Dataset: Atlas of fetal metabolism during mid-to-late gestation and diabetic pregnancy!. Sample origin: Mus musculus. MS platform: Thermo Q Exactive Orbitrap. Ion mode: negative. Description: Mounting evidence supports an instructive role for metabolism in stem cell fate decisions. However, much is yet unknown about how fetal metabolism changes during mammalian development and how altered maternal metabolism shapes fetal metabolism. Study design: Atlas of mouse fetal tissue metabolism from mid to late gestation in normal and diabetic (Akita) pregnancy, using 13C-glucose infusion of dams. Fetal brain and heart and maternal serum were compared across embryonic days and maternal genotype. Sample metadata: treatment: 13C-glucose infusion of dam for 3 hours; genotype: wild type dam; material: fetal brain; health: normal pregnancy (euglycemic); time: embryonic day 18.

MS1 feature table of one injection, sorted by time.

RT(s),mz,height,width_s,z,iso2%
1168,161.003,1.4e4,34,-,-
1171,116.954,5.3e4,17,-,-
1171,176.937,1.9e4,31,-,-
1171,184.953,1.5e4,31,-,-
1175,182.955,6.0e4,192,-,-
1178,534.707,1.4e4,24,-,-
1178,505.726,1.3e4,28,-,-
1182,396.794,2.1e4,34,-,-
1185,514.707,1.4e4,31,-,-
1185,496.751,1.2e4,38,-,-
1185,105.018,9.6e3,332,-,-
1188,336.807,1.9e4,34,-,-
1188,184.987,1.6e4,135,-,-
1188,403.921,1.5e4,38,-,-
1188,392.772,1.4e4,24,-,-
1188,470.759,1.4e4,27,-,-
1188,370.803,1.4e4,31,-,-
1188,518.731,1.3e4,24,-,-
1188,117.953,1.1e4,34,-,-
1188,348.837,8.9e3,24,-,-
1188,99.007,8.4e3,42,-,-
1192,182.937,4.6e4,45,-,-
1192,294.850,2.8e4,34,-,-
1192,376.797,2.3e4,34,-,-
1192,498.736,1.7e4,65,-,-
1192,272.836,1.5e4,38,-,-
1192,466.759,1.4e4,14,-,-
1192,458.798,1.1e4,31,-,-
1192,354.817,1.1e4,31,-,-
1192,240.882,1.0e4,24,-,-
1192,234.902,9.4e3,17,-,-
1192,296.848,8.4e3,17,-,-
1195,254.861,4.7e4,48,-,-
1195,380.821,2.5e4,27,-,-
1195,365.965,1.9e4,38,-,-
1195,482.759,1.4e4,24,-,-
1195,256.894,1.4e4,34,-,-
1195,303.965,1.1e4,21,-,-
1195,269.053,1.0e4,38,-,-
1195,425.902,9.8e3,17,-,-
